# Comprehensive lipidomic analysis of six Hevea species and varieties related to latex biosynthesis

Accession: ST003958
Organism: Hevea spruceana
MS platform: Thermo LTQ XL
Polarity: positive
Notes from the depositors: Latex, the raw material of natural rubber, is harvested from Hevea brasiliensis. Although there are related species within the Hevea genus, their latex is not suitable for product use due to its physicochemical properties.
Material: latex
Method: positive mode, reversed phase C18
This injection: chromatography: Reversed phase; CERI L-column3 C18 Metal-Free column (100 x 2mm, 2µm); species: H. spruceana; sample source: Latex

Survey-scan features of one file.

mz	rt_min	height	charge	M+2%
219.1	24.68	4.5e3	-	-
938.9	24.74	8.9e3	-	-
299.1	24.74	5.6e3	-	-
519.2	24.74	4.9e3	-	-
745.3	24.81	7.2e3	-	-
225.1	24.88	3.4e3	-	-
1243.4	25.01	8.9e3	-	-
1052.8	25.01	7.7e3	-	-
532.4	25.01	6.3e3	-	-
221.1	25.01	5.6e3	-	-
700.6	25.01	4.1e3	-	-
1133.0	25.08	7.2e3	1	-
735.6	25.08	7.1e3	-	-
249.1	25.08	6.9e3	-	-
1118.4	25.08	5.8e3	-	-
687.2	25.08	3.8e3	-	-
596.2	25.08	3.5e3	-	-
1012.5	25.08	3.4e3	-	-
793.2	25.15	4.6e3	-	-
217.2	25.15	3.4e3	-	-
341.1	25.22	8.8e3	-	-
789.2	25.22	5.6e3	-	-
655.5	25.35	7.3e3	-	-
291.2	25.35	6.0e3	-	-
1255.0	25.42	8.7e3	-	-
205.1	25.42	7.2e3	-	-
525.4	25.42	6.4e3	-	-
1019.3	25.42	3.5e3	-	-
767.3	25.42	3.3e3	-	-
263.2	25.48	8.5e3	-	-
808.7	25.48	7.8e3	-	-
762.3	25.48	6.7e3	-	-
707.6	25.48	5.8e3	-	-
219.2	25.48	4.9e3	-	-
444.4	25.48	4.3e3	-	-
897.7	25.48	4.3e3	-	-
850.7	25.55	8.8e3	-	-
1317.4	25.55	7.0e3	-	-
885.3	25.55	6.5e3	-	-
359.0	25.55	5.8e3	-	-
983.8	25.62	8.5e3	-	-
813.2	25.62	7.0e3	-	-
975.3	25.68	6.1e3	-	-
1080.9	25.75	9.3e3	1	-
681.6	25.75	5.9e3	-	-
700.6	25.75	4.9e3	-	-
487.3	25.75	4.4e3	-	-
965.8	25.82	6.7e3	-	-
445.1	25.82	4.4e3	-	-
1086.9	25.89	6.4e3	-	-
639.2	25.89	6.3e3	-	-
789.2	25.95	8.4e3	1	-
869.7	25.95	7.9e3	-	-
1259.0	25.95	7.3e3	-	-
971.7	25.95	7.1e3	-	-
209.1	25.95	6.7e3	-	-
905.2	25.95	5.2e3	-	-
1261.9	26.02	5.7e3	-	-
600.5	26.02	3.4e3	-	-
920.8	26.09	7.3e3	-	-
331.2	26.09	5.3e3	-	-
687.2	26.09	4.9e3	-	-
763.4	26.09	3.3e3	-	-
281.1	26.29	6.2e3	-	-
703.6	26.35	8.8e3	-	-
221.1	26.35	6.8e3	-	-
822.7	26.55	9.0e3	-	-
864.7	26.55	7.3e3	-	-
789.2	26.55	5.3e3	-	-
569.5	26.62	5.0e3	-	-
768.7	26.69	9.5e3	-	-
359.0	26.76	7.4e3	-	-
1024.9	26.82	7.9e3	-	-
687.2	26.82	4.5e3	-	-
884.8	26.89	7.8e3	-	-
1419.4	26.89	7.3e3	-	-
699.6	26.96	5.2e3	-	-
527.4	27.03	8.2e3	-	-
263.2	27.03	6.8e3	-	-
1146.6	27.03	5.7e3	-	-
1019.3	27.03	5.2e3	-	-
596.2	27.03	5.1e3	-	-
445.1	27.09	7.5e3	-	-
415.3	27.16	6.4e3	-	-
299.0	27.16	5.5e3	-	-
223.1	27.30	6.9e3	-	-
790.3	27.36	6.5e3	-	-
401.1	27.36	6.0e3	-	-
732.6	27.36	6.0e3	-	-
219.2	27.36	5.2e3	-	-
1240.1	27.43	7.9e3	-	-
675.6	27.43	7.4e3	-	-
934.8	27.50	8.5e3	-	-
537.5	27.50	7.6e3	-	-
972.8	27.50	6.0e3	-	-
487.3	27.50	5.9e3	-	-
925.3	27.50	4.9e3	-	-
431.3	27.56	9.4e3	-	-
503.1	27.56	6.8e3	-	-
1096.3	27.56	5.9e3	-	-
327.3	27.70	5.1e3	-	-
992.9	27.76	9.1e3	-	-
317.2	27.76	7.9e3	-	-
1064.9	27.76	5.0e3	-	-
223.1	27.83	6.2e3	-	-
737.2	27.83	6.1e3	-	-
1260.6	27.83	5.3e3	-	-
1465.1	27.90	8.6e3	-	-
1341.1	27.90	6.9e3	1	-
905.2	27.97	6.1e3	-	-
1472.9	27.97	5.3e3	-	-
639.2	27.97	5.1e3	-	-
890.8	28.03	7.9e3	-	-
341.1	28.17	8.5e3	-	-
1037.9	28.17	7.5e3	-	-
209.1	28.17	7.3e3	-	-
714.6	28.17	7.0e3	-	-
579.5	28.24	8.5e3	-	-
431.3	28.24	8.0e3	-	-
1498.1	28.24	6.9e3	-	-
597.3	28.24	6.5e3	-	-
918.8	28.24	4.7e3	-	-
1002.9	28.30	8.5e3	-	-
1046.9	28.30	8.4e3	-	-
687.2	28.30	6.2e3	-	-
1019.3	28.30	4.2e3	-	-
401.1	28.37	5.6e3	-	-
892.8	28.37	4.5e3	-	-
281.1	28.44	8.4e3	-	-
647.5	28.44	5.8e3	-	-
926.2	28.44	5.4e3	-	-
1012.5	28.44	4.3e3	-	-
789.2	28.51	8.1e3	1	-
1048.3	28.57	7.2e3	-	-
665.3	28.57	3.5e3	-	-
894.8	28.64	7.0e3	-	-
331.2	28.64	6.9e3	-	-
249.1	28.64	6.9e3	-	-
223.1	28.71	7.9e3	-	-
503.1	28.71	6.7e3	-	-
867.3	28.71	5.1e3	-	-
225.1	28.71	4.8e3	-	-
1396.4	28.78	7.7e3	-	-
763.4	28.78	5.8e3	-	-
1002.3	28.78	5.6e3	-	-
295.1	28.78	4.6e3	-	-
1235.4	28.84	8.0e3	-	-
929.3	28.84	4.6e3	-	-
783.4	28.84	4.4e3	-	-
607.6	28.84	4.3e3	-	-
209.1	28.98	6.7e3	-	-
597.3	28.98	6.5e3	-	-
369.1	29.11	5.5e3	-	-
355.3	29.11	4.1e3	-	-
1422.9	29.18	8.0e3	-	-
1095.3	29.18	7.8e3	-	-
445.1	29.18	7.6e3	-	-
519.1	29.18	6.5e3	-	-
1146.6	29.18	4.1e3	-	-
1047.9	29.25	8.7e3	-	-
401.1	29.25	6.0e3	-	-
925.3	29.25	4.0e3	-	-
950.9	29.31	9.4e3	-	-
698.2	29.31	8.4e3	-	-
1046.9	29.31	7.5e3	-	-
1531.0	29.31	7.1e3	-	-
327.3	29.31	6.2e3	-	-
793.2	29.38	6.9e3	-	-
964.9	29.45	8.2e3	-	-
687.2	29.45	5.7e3	-	-
1544.0	29.52	5.9e3	-	-
885.3	29.58	8.8e3	-	-
299.1	29.58	8.3e3	-	-
639.2	29.58	3.8e3	-	-
1573.9	29.65	9.0e3	-	-
976.3	29.65	8.0e3	-	-
1048.3	29.72	4.6e3	-	-
209.1	29.78	6.0e3	-	-
1096.3	29.78	5.6e3	-	-
331.2	29.85	6.7e3	-	-
1247.1	29.92	6.1e3	-	-
1277.2	29.92	4.2e3	-	-
1146.6	29.92	3.6e3	-	-
503.1	29.99	6.7e3	-	-
1260.6	29.99	5.8e3	-	-
249.1	30.06	6.1e3	-	-
327.2	30.06	3.8e3	-	-
414.3	30.12	7.3e3	-	-
1095.3	30.12	6.2e3	-	-
596.2	30.12	5.9e3	-	-
468.8	30.12	5.3e3	-	-
219.2	30.19	7.1e3	-	-
359.0	30.19	5.8e3	-	-
665.4	30.19	2.7e3	-	-
809.2	30.19	2.6e3	-	-
793.2	30.26	3.8e3	-	-
503.1	30.39	5.3e3	-	-
929.3	30.39	5.0e3	-	-
349.2	30.46	8.5e3	-	-
790.3	30.46	5.1e3	-	-
746.3	30.53	4.0e3	-	-
327.3	30.53	3.8e3	-	-
1012.5	30.60	4.0e3	-	-
993.4	30.60	2.5e3	-	-
1025.3	30.73	4.7e3	-	-
705.6	30.80	6.5e3	-	-
231.2	30.80	2.7e3	-	-
355.1	30.87	7.1e3	-	-
378.9	30.94	2.2e3	-	-
790.4	30.95	6.3e3	-	-
813.2	30.95	4.3e3	-	-
783.4	30.95	4.1e3	-	-
519.2	31.07	9.4e3	-	-
503.1	31.08	3.6e3	-	-
767.3	31.09	5.2e3	-	-
341.1	31.14	6.8e3	-	-
404.8	31.14	6.7e3	-	-
227.0	31.18	3.1e3	-	-
225.0	31.18	2.9e3	-	-
1004.3	31.19	3.1e3	-	-
355.1	31.20	8.3e3	-	-
429.1	31.20	5.7e3	-	-
341.1	31.20	5.7e3	-	-
1011.5	31.23	5.9e3	-	-
227.0	31.23	4.3e3	-	-
249.1	31.23	2.5e3	-	-
708.5	31.26	6.2e3	-	-
203.2	31.29	2.5e3	-	-
429.1	31.33	4.5e3	-	-
209.1	31.43	2.9e3	-	-
423.8	31.44	9.0e3	-	-
357.0	31.44	4.8e3	-	-
344.9	31.44	2.7e3	-	-
341.1	31.60	4.5e3	-	-
401.1	31.60	3.5e3	-	-
221.1	31.62	3.5e3	-	-
219.2	31.62	3.3e3	-	-
341.1	31.68	5.2e3	-	-
790.4	31.70	2.7e3	-	-
223.1	31.71	3.3e3	-	-
281.1	31.72	3.3e3	-	-
359.0	31.73	3.8e3	-	-
467.8	31.74	8.4e3	-	-
330.8	31.74	6.9e3	-	-
406.8	31.74	6.1e3	-	-
423.8	31.74	5.8e3	-	-
630.8	31.74	2.9e3	-	-
663.5	31.81	7.0e3	-	-
519.2	31.83	3.9e3	-	-
219.2	31.87	2.8e3	-	-
359.0	31.89	5.1e3	-	-
341.1	31.95	5.3e3	-	-
299.1	31.95	5.0e3	-	-
225.0	31.95	2.3e3	-	-
281.1	31.96	3.0e3	-	-
281.1	31.96	2.8e3	-	-
209.1	31.98	2.1e3	-	-
415.1	31.99	2.9e3	-	-
429.1	32.00	4.8e3	-	-
341.1	32.17	4.9e3	-	-
221.1	32.31	3.0e3	-	-
341.1	32.32	4.1e3	-	-
400.9	32.36	8.9e3	-	-
1146.5	32.43	2.2e3	-	-
281.1	32.48	3.8e3	-	-
359.0	32.49	4.5e3	-	-
281.1	32.53	2.8e3	-	-
1146.6	32.53	2.4e3	-	-
401.1	32.54	2.2e3	-	-
341.1	32.59	5.3e3	-	-
430.1	32.59	2.5e3	-	-
223.1	32.59	2.3e3	-	-
341.1	32.68	4.4e3	-	-
209.1	32.68	1.9e3	-	-
221.0	32.72	4.3e3	-	-
341.1	32.75	4.7e3	-	-
223.1	32.80	2.8e3	-	-
225.0	32.81	1.9e3	-	-
1129.9	32.83	5.3e3	-	-
221.1	32.83	4.0e3	-	-
255.9	32.83	2.6e3	-	-
281.1	32.90	3.5e3	-	-
341.1	32.91	5.3e3	-	-
429.1	32.91	4.8e3	-	-
221.1	32.96	3.1e3	-	-
282.9	32.97	3.3e3	-	-
350.9	32.97	2.7e3	-	-
416.0	32.97	2.2e3	-	-
219.1	33.00	2.2e3	-	-
429.1	33.05	4.7e3	-	-
503.1	33.05	3.4e3	-	-
1146.6	33.05	2.3e3	-	-
255.9	33.09	1.9e3	-	-
219.2	33.09	1.7e3	-	-
359.0	33.11	4.1e3	-	-
281.1	33.18	2.6e3	-	-
223.1	33.19	2.0e3	-	-
341.1	33.22	4.1e3	-	-
221.0	33.22	3.3e3	-	-
503.1	33.22	3.3e3	-	-
255.9	33.22	2.4e3	-	-
341.1	33.26	5.0e3	-	-
221.0	33.32	3.7e3	-	-
1163.6	33.35	2.5e3	-	-
341.1	33.40	4.9e3	-	-
1146.6	33.40	2.8e3	-	-
221.1	33.44	3.9e3	-	-
255.9	33.49	3.5e3	-	-
299.1	33.58	6.2e3	-	-
221.1	33.60	3.1e3	-	-
341.1	33.61	4.8e3	-	-
281.1	33.62	3.6e3	-	-
282.9	33.62	2.0e3	-	-
221.1	33.64	3.7e3	-	-
341.1	33.66	4.1e3	-	-
219.2	33.66	2.6e3	-	-
341.1	33.71	4.0e3	-	-
429.1	33.73	4.9e3	-	-
281.1	33.79	1.9e3	-	-
341.1	33.85	4.0e3	-	-
205.0	33.86	1.4e3	-	-
299.1	33.89	5.4e3	-	-
1146.6	33.89	2.6e3	-	-
219.2	33.89	2.0e3	-	-
281.1	33.99	2.3e3	-	-
429.1	34.00	4.6e3	-	-
341.1	34.02	3.4e3	-	-
219.2	34.02	1.6e3	-	-
503.1	34.03	3.1e3	-	-
1181.1	34.03	2.1e3	-	-
341.1	34.04	4.4e3	-	-
221.1	34.09	4.5e3	-	-
281.1	34.18	1.6e3	-	-
359.0	34.19	4.4e3	-	-
429.1	34.25	5.0e3	-	-
221.1	34.29	4.5e3	-	-
415.1	34.30	2.0e3	-	-
341.1	34.36	4.4e3	-	-
223.1	34.38	2.8e3	-	-
1181.1	34.38	2.4e3	-	-
1305.6	34.39	2.0e3	-	-
299.1	34.47	5.3e3	-	-
341.1	34.49	4.5e3	-	-
1146.6	34.56	2.6e3	-	-
503.1	34.57	3.4e3	-	-
355.1	34.71	9.1e3	-	-
223.1	34.95	1.8e3	-	-
